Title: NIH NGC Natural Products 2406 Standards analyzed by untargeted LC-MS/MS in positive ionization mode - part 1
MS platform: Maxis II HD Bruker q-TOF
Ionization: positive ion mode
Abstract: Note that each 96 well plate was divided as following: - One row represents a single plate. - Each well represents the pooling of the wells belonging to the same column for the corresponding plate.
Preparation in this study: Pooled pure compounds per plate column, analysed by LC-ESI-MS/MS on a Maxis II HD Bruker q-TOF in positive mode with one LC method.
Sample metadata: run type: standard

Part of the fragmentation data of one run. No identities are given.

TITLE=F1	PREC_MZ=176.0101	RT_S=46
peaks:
77.987 / 0.08;
86.005 / 0.31;
86.996 / 0.08;
95.010 / 1.00;
96.001 / 0.05;
104.016 / 0.20;
107.001 / 0.05;
116.006 / 0.29;
116.998 / 0.08;
125.010 / 0.13;
146.006 / 0.05;
146.192 / 0.04
$$$$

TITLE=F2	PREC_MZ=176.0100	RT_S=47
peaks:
76.999 / 0.19;
82.971 / 0.05;
86.004 / 0.44;
95.009 / 1.00;
96.000 / 0.06;
97.996 / 0.07;
104.014 / 0.67;
105.018 / 0.06;
106.999 / 0.06;
107.996 / 0.10;
116.005 / 0.45;
118.944 / 0.05;
125.011 / 0.10;
146.009 / 0.35
$$$$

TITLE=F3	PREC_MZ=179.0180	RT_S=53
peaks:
87.999 / 0.07;
101.003 / 1.00;
133.015 / 0.03;
141.000 / 0.08;
142.973 / 0.14;
159.007 / 0.17;
161.006 / 0.09
$$$$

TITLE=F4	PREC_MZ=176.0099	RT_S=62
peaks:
76.997 / 0.08;
77.987 / 0.04;
86.007 / 0.23;
86.995 / 0.14;
88.001 / 0.06;
95.010 / 1.00;
95.108 / 0.04;
96.101 / 0.04;
97.002 / 0.06;
99.010 / 0.05;
104.015 / 0.24;
116.007 / 0.18;
125.011 / 0.13;
128.901 / 0.05
$$$$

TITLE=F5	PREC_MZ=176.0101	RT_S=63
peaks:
76.998 / 0.13;
77.986 / 0.12;
86.006 / 0.55;
86.994 / 0.13;
95.009 / 1.00;
104.014 / 0.49;
107.002 / 0.24;
109.988 / 0.07;
116.005 / 0.43;
125.012 / 0.37;
129.008 / 0.08;
137.006 / 0.07;
138.974 / 0.06;
147.008 / 0.07
$$$$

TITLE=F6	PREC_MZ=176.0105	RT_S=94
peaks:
77.987 / 0.04;
86.004 / 0.29;
86.995 / 0.20;
95.010 / 1.00;
96.000 / 0.10;
98.001 / 0.05;
102.951 / 0.07;
104.015 / 0.29;
107.006 / 0.05;
116.007 / 0.27;
116.992 / 0.04;
120.008 / 0.05;
125.999 / 0.05;
137.015 / 0.06
$$$$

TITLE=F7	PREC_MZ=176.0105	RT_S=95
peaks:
72.989 / 0.05;
76.999 / 0.11;
78.989 / 0.10;
86.004 / 0.47;
86.993 / 0.30;
94.961 / 0.05;
95.010 / 1.00;
95.051 / 0.06;
104.015 / 0.53;
107.001 / 0.17;
116.008 / 0.54;
116.993 / 0.05;
125.010 / 0.16;
146.007 / 0.13
$$$$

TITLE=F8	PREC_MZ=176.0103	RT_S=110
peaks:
76.999 / 0.25;
77.988 / 0.11;
86.005 / 0.48;
86.996 / 0.22;
95.009 / 1.00;
96.000 / 0.15;
97.091 / 0.06;
98.985 / 0.08;
104.015 / 0.35;
104.109 / 0.07;
107.002 / 0.13;
116.006 / 0.66;
125.008 / 0.10;
146.008 / 0.32
$$$$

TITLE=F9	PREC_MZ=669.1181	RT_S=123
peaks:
98.977 / 0.10;
170.997 / 0.07;
201.010 / 0.07;
213.047 / 0.08;
219.015 / 0.06;
237.027 / 0.23;
239.018 / 0.08;
257.033 / 0.21;
301.025 / 0.06;
359.034 / 0.07;
369.016 / 0.07;
445.065 / 0.11;
591.102 / 1.00;
592.107 / 0.33
$$$$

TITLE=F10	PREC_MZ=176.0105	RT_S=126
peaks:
77.001 / 0.16;
77.981 / 0.11;
82.027 / 0.10;
86.004 / 0.69;
86.997 / 0.09;
95.010 / 1.00;
95.985 / 0.08;
97.007 / 0.11;
97.995 / 0.16;
99.984 / 0.10;
104.014 / 0.37;
105.013 / 0.08;
108.012 / 0.08;
116.008 / 0.12
$$$$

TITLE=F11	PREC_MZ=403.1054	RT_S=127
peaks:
117.035 / 0.40;
121.027 / 0.05;
134.036 / 0.13;
145.029 / 0.64;
146.033 / 0.06;
149.060 / 0.23;
167.033 / 0.05;
177.055 / 1.00;
178.058 / 0.11;
343.083 / 0.06
$$$$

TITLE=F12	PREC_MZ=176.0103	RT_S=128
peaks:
76.999 / 0.41;
77.990 / 0.06;
86.004 / 0.60;
86.060 / 0.08;
86.995 / 0.27;
94.992 / 0.29;
95.010 / 1.00;
95.995 / 0.06;
96.996 / 0.09;
104.016 / 0.83;
107.001 / 0.06;
125.014 / 0.06;
136.999 / 0.07;
146.008 / 0.35
$$$$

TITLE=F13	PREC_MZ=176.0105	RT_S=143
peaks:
77.988 / 0.04;
82.001 / 0.04;
86.005 / 0.33;
86.994 / 0.17;
87.992 / 0.04;
88.006 / 0.04;
95.009 / 1.00;
96.000 / 0.08;
97.997 / 0.06;
104.014 / 0.26;
105.015 / 0.03;
116.006 / 0.41;
125.009 / 0.06;
146.008 / 0.14
$$$$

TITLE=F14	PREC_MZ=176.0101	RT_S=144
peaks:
77.000 / 0.20;
85.879 / 0.03;
86.004 / 0.29;
86.995 / 0.07;
94.986 / 0.03;
95.008 / 1.00;
95.998 / 0.04;
104.014 / 0.40;
107.001 / 0.04;
116.006 / 0.17;
116.986 / 0.07;
125.012 / 0.16;
137.006 / 0.04;
146.008 / 0.16
$$$$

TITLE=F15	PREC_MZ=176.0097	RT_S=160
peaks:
76.999 / 0.16;
77.989 / 0.09;
86.004 / 0.37;
86.993 / 0.09;
95.009 / 1.00;
96.001 / 0.12;
97.996 / 0.04;
99.988 / 0.06;
104.012 / 0.18;
107.005 / 0.07;
108.992 / 0.03;
116.006 / 0.20;
125.009 / 0.09;
146.005 / 0.09
$$$$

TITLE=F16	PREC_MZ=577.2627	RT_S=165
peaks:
147.116 / 0.45;
161.009 / 0.82;
185.011 / 0.62;
203.024 / 0.65;
221.031 / 0.46;
245.033 / 0.62;
257.076 / 0.59;
263.046 / 1.00;
271.243 / 0.51;
465.223 / 0.55;
486.745 / 0.39;
513.143 / 0.67;
538.250 / 0.99;
538.756 / 0.63
$$$$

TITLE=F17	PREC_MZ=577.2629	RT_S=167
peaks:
105.072 / 0.23;
119.066 / 0.23;
185.010 / 0.34;
201.167 / 0.22;
203.023 / 0.61;
263.043 / 0.56;
271.245 / 0.41;
305.051 / 0.34;
383.194 / 0.43;
392.193 / 0.26;
394.128 / 0.23;
495.120 / 0.23;
538.260 / 1.00;
538.750 / 0.43
$$$$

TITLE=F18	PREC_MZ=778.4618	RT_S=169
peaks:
85.029 / 0.43;
107.087 / 0.16;
129.055 / 0.32;
147.064 / 0.23;
159.119 / 0.26;
173.132 / 0.20;
199.147 / 0.35;
239.093 / 0.17;
269.227 / 1.00;
275.108 / 0.15;
287.240 / 0.40;
293.121 / 0.31;
397.281 / 0.16;
415.282 / 0.36
$$$$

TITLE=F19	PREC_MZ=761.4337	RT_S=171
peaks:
85.029 / 0.32;
129.057 / 0.24;
133.101 / 0.45;
147.065 / 0.23;
159.116 / 0.23;
171.115 / 0.33;
187.148 / 0.21;
199.148 / 0.22;
239.089 / 0.23;
269.226 / 1.00;
275.114 / 0.21;
287.239 / 0.24;
293.123 / 0.35;
415.285 / 0.28
$$$$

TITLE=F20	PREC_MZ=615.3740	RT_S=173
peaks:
81.070 / 0.22;
85.030 / 0.25;
95.086 / 0.35;
105.073 / 0.29;
109.100 / 0.27;
119.086 / 0.44;
133.103 / 0.32;
159.118 / 0.58;
171.120 / 0.22;
173.131 / 0.29;
187.148 / 0.32;
199.147 / 0.21;
269.227 / 1.00;
415.291 / 0.25
$$$$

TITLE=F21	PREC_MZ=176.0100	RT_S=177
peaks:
76.999 / 0.18;
77.989 / 0.07;
86.003 / 0.24;
94.975 / 0.04;
95.009 / 1.00;
96.001 / 0.10;
96.105 / 0.04;
99.007 / 0.04;
104.016 / 0.38;
116.007 / 0.19;
117.001 / 0.05;
125.011 / 0.18;
146.006 / 0.16
$$$$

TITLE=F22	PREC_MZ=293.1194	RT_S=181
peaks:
91.052 / 0.06;
107.049 / 1.00;
115.056 / 0.07;
119.049 / 0.23;
131.054 / 0.19;
147.047 / 0.22;
155.062 / 0.18;
171.085 / 0.07;
173.061 / 0.20;
178.082 / 0.08;
179.085 / 0.09;
181.062 / 0.08;
221.105 / 0.07;
225.086 / 0.26
$$$$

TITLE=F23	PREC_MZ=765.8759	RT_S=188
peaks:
107.049 / 1.00;
108.054 / 0.25;
178.070 / 0.16;
187.069 / 0.46;
231.071 / 0.14;
245.876 / 0.17;
255.161 / 0.14;
267.095 / 0.43;
281.156 / 0.13;
318.139 / 0.60;
319.145 / 0.14;
355.127 / 0.36;
356.123 / 0.18;
440.208 / 0.12
$$$$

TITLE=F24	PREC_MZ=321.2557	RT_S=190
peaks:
84.085 / 0.17;
86.096 / 0.20;
107.049 / 0.55;
112.074 / 0.43;
136.083 / 0.13;
138.090 / 0.15;
145.065 / 0.22;
154.124 / 0.14;
155.060 / 0.16;
180.984 / 0.16;
220.169 / 0.18;
248.163 / 0.51;
249.171 / 0.23;
321.257 / 1.00
$$$$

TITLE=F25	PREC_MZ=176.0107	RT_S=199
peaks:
77.000 / 0.08;
86.004 / 0.15;
86.990 / 0.06;
95.009 / 1.00;
104.014 / 0.28;
105.016 / 0.03;
107.001 / 0.06;
109.989 / 0.04;
116.006 / 0.18;
125.013 / 0.07;
146.007 / 0.04
$$$$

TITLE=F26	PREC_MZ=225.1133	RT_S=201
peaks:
105.068 / 0.07;
110.041 / 0.24;
111.043 / 0.13;
121.038 / 0.06;
125.059 / 0.11;
137.064 / 0.10;
138.036 / 0.08;
139.045 / 0.11;
147.041 / 0.09;
153.055 / 1.00;
162.072 / 0.06;
168.077 / 0.47;
179.071 / 0.17;
194.092 / 0.14
$$$$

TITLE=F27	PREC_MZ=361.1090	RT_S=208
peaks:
81.073 / 0.11;
109.064 / 0.28;
124.052 / 0.08;
134.980 / 0.56;
139.076 / 0.18;
141.104 / 0.08;
152.046 / 0.31;
152.990 / 0.45;
167.069 / 0.15;
195.066 / 1.00;
196.064 / 0.09;
197.071 / 0.16;
204.121 / 0.09;
212.993 / 0.19
$$$$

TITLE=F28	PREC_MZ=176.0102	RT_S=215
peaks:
72.992 / 0.04;
77.004 / 0.03;
86.002 / 0.29;
86.993 / 0.04;
87.994 / 0.07;
95.009 / 1.00;
96.000 / 0.18;
104.014 / 0.36;
107.004 / 0.07;
115.857 / 0.04;
116.007 / 0.24;
118.950 / 0.05;
118.990 / 0.07;
146.008 / 0.11
$$$$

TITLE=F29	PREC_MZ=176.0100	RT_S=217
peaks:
77.001 / 0.08;
86.005 / 0.30;
86.992 / 0.22;
87.998 / 0.05;
95.009 / 1.00;
96.009 / 0.12;
97.997 / 0.04;
100.982 / 0.04;
101.945 / 0.05;
104.014 / 0.37;
115.965 / 0.04;
116.005 / 0.14;
125.013 / 0.13;
146.010 / 0.12
$$$$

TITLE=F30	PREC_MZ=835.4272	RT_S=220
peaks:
181.088 / 0.22;
194.092 / 0.10;
216.072 / 0.15;
217.122 / 0.12;
235.136 / 0.11;
247.135 / 0.11;
265.109 / 0.58;
265.144 / 0.21;
290.884 / 0.10;
403.209 / 0.21;
417.179 / 0.14;
417.225 / 1.00;
418.232 / 0.10;
441.190 / 0.09
$$$$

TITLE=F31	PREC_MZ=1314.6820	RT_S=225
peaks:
169.087 / 0.13;
181.087 / 0.46;
195.066 / 0.11;
195.102 / 0.14;
197.082 / 0.19;
209.118 / 0.23;
216.116 / 0.20;
247.134 / 1.00;
248.139 / 0.16;
265.146 / 0.60;
266.148 / 0.08;
415.215 / 0.17;
433.225 / 0.90;
434.229 / 0.16
$$$$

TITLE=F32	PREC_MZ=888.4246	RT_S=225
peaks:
207.104 / 0.03;
455.207 / 1.00;
456.207 / 0.18;
457.219 / 0.05;
473.222 / 0.15;
474.219 / 0.05
$$$$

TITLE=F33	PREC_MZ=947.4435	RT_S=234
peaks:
174.806 / 0.11;
179.101 / 0.07;
195.065 / 0.15;
223.092 / 0.05;
373.324 / 0.06;
431.189 / 0.06;
446.260 / 0.06;
453.188 / 0.09;
455.193 / 0.16;
485.174 / 0.13;
485.215 / 1.00;
486.211 / 0.22;
503.230 / 0.16;
929.455 / 0.05
$$$$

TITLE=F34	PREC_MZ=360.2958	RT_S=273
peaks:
79.023 / 1.00;
81.073 / 0.08;
83.053 / 0.08;
86.063 / 0.06;
95.086 / 0.08;
111.117 / 0.08;
128.108 / 0.08;
152.143 / 0.06;
156.142 / 0.09;
177.166 / 0.07;
247.242 / 0.19;
265.252 / 0.13;
282.281 / 0.64;
283.286 / 0.08
$$$$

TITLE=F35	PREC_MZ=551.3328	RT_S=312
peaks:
147.116 / 0.07;
173.038 / 0.08;
249.070 / 0.36;
250.077 / 0.11;
305.131 / 0.45;
306.135 / 0.07;
361.195 / 1.00;
362.193 / 0.08;
417.254 / 0.69;
418.253 / 0.10;
465.555 / 0.04;
473.316 / 0.82;
474.321 / 0.17
$$$$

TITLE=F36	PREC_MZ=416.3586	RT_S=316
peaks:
79.022 / 1.00;
83.087 / 0.21;
86.060 / 0.15;
128.107 / 0.12;
142.119 / 0.08;
163.149 / 0.10;
177.168 / 0.09;
184.175 / 0.09;
191.180 / 0.13;
249.253 / 0.08;
303.312 / 0.13;
311.350 / 0.10;
338.344 / 0.69;
340.400 / 0.12
$$$$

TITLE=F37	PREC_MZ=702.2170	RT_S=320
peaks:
73.048 / 0.23;
91.059 / 0.28;
167.056 / 0.15;
223.064 / 0.35;
225.044 / 0.57;
281.050 / 0.16;
285.010 / 0.55;
297.088 / 0.14;
299.062 / 1.00;
355.070 / 0.77;
359.032 / 0.40;
371.103 / 0.44;
429.088 / 0.30;
445.127 / 0.17
$$$$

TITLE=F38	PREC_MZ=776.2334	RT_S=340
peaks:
73.048 / 0.25;
91.057 / 0.29;
167.055 / 0.25;
223.066 / 0.36;
225.044 / 0.54;
285.008 / 0.50;
299.061 / 1.00;
300.067 / 0.23;
355.071 / 0.68;
356.072 / 0.19;
359.029 / 0.37;
371.099 / 0.49;
372.099 / 0.16;
429.087 / 0.27
$$$$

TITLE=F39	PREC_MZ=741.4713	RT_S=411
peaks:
147.118 / 0.08;
327.082 / 0.13;
383.142 / 0.31;
439.204 / 0.43;
440.215 / 0.13;
495.267 / 0.68;
496.275 / 0.19;
551.331 / 0.26;
552.348 / 0.14;
607.390 / 0.55;
608.391 / 0.21;
663.454 / 1.00;
664.462 / 0.28;
665.465 / 0.09
$$$$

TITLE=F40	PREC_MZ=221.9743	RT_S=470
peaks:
79.056 / 0.24;
81.070 / 0.37;
91.052 / 0.26;
93.072 / 0.22;
105.069 / 0.37;
107.086 / 0.44;
108.091 / 0.21;
114.949 / 0.21;
121.105 / 0.21;
149.138 / 1.00;
152.951 / 0.37;
154.967 / 0.53;
164.964 / 0.23;
205.195 / 0.18
$$$$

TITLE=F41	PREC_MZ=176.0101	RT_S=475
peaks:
76.999 / 0.08;
86.004 / 0.33;
86.993 / 0.13;
87.998 / 0.03;
95.009 / 1.00;
96.005 / 0.12;
104.014 / 0.37;
107.001 / 0.04;
116.006 / 0.39;
125.011 / 0.16;
146.007 / 0.04
$$$$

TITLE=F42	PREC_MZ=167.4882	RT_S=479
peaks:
79.020 / 0.27;
81.925 / 0.41;
91.984 / 0.41;
100.002 / 0.31;
101.007 / 0.66;
101.996 / 0.56;
109.006 / 1.00;
131.007 / 0.31;
134.954 / 0.28;
135.958 / 0.33;
138.017 / 0.69;
151.997 / 0.35;
156.961 / 0.42;
158.942 / 0.48
$$$$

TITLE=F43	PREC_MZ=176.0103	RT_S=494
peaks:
76.999 / 0.23;
86.005 / 0.29;
86.995 / 0.19;
87.108 / 0.05;
95.009 / 1.00;
96.002 / 0.08;
99.989 / 0.07;
104.015 / 0.16;
105.011 / 0.07;
116.005 / 0.36;
116.996 / 0.07;
125.012 / 0.16;
146.008 / 0.24;
152.990 / 0.05
$$$$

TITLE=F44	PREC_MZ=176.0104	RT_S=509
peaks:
76.999 / 0.14;
86.004 / 0.43;
86.993 / 0.09;
88.002 / 0.05;
90.000 / 0.07;
95.009 / 1.00;
96.003 / 0.07;
97.996 / 0.08;
104.014 / 0.07;
109.989 / 0.07;
113.011 / 0.05;
116.005 / 0.29;
125.011 / 0.21;
146.007 / 0.05
$$$$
